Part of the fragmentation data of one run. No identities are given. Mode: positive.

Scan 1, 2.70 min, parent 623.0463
558.016 [34], 541.008 [13]
540.005 [100], 478.987 [4]
477.988 [32], 475.994 [15]
457.984 [5], 455.987 [16]
415.974 [14], 413.977 [12]
393.971 [20], 351.958 [6]
331.954 [8], 311.946 [5]

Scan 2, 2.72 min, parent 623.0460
559.017 [5], 558.016 [35]
541.008 [12], 540.005 [100]
477.991 [42], 475.996 [20]
455.988 [15], 415.973 [10]
413.978 [11], 393.970 [14]
351.958 [7], 331.956 [7]
289.945 [6]

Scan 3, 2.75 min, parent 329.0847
311.067 [24], 294.058 [16]
293.056 [100], 283.072 [5]
266.063 [7], 265.061 [38]
250.070 [6], 249.066 [36]
237.066 [6], 224.036 [6]
221.071 [5], 209.072 [6]
196.040 [7], 193.076 [4]

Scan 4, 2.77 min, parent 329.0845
311.067 [26], 294.060 [17]
293.056 [100], 267.077 [7]
266.066 [6], 265.061 [35]
250.068 [8], 249.066 [41]
237.065 [6], 224.035 [7]
221.069 [7], 209.072 [11]
196.040 [8], 193.075 [5]

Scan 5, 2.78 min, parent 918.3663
537.194 [10], 536.210 [7]
318.110 [8], 317.109 [8]
316.103 [100], 298.092 [16]
262.072 [9], 221.102 [24]
203.092 [10], 196.061 [6]
185.083 [8], 154.049 [15]
143.069 [21], 85.030 [8]

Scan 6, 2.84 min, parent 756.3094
317.109 [16], 316.103 [100]
299.095 [16], 298.093 [87]
280.084 [14], 262.074 [8]
203.091 [13], 196.061 [17]
190.052 [5], 178.052 [11]
154.049 [23], 143.071 [17]
97.029 [14], 85.028 [6]

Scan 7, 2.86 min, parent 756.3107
317.105 [17], 316.104 [100]
299.095 [14], 298.091 [74]
280.080 [23], 203.089 [15]
196.061 [24], 185.083 [12]
154.048 [23], 144.072 [10]
143.071 [36], 127.038 [12]
97.030 [14], 85.028 [14]

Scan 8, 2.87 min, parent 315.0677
297.051 [19], 280.042 [12]
279.040 [100], 252.053 [6]
251.046 [19], 235.051 [29]
223.049 [9], 207.055 [7]
195.057 [10], 179.057 [6]
70.065 [4]

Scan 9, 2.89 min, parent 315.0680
297.050 [18], 281.048 [5]
280.046 [13], 279.040 [100]
252.048 [8], 251.046 [46]
236.053 [9], 235.051 [61]
224.033 [6], 223.049 [21]
207.057 [14], 195.056 [23]
179.061 [8], 150.093 [5]

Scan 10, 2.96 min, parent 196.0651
136.040 [40], 109.047 [4]
108.044 [100], 92.048 [5]
81.053 [5], 80.049 [80]
65.038 [4]

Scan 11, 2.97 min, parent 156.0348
150.054 [28], 148.994 [19]
145.992 [18], 122.057 [21]
109.027 [22], 108.044 [100]
106.027 [17], 81.055 [18]
81.034 [29], 80.048 [69]
72.938 [16], 56.966 [66]

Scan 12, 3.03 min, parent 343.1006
326.085 [5], 325.083 [35]
308.074 [19], 307.071 [100]
297.086 [5], 281.086 [5]
280.078 [6], 279.077 [43]
264.084 [8], 263.082 [27]
235.087 [4], 224.036 [5]
223.087 [7], 196.041 [5]

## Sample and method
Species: Homo sapiens
Instrument: maXis
Preparation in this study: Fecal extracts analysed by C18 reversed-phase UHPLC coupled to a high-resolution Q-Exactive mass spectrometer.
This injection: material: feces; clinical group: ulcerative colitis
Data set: IBD Severity Part 2 Human Samples
Tags: Human, IBD, Fecal, Serum
Repository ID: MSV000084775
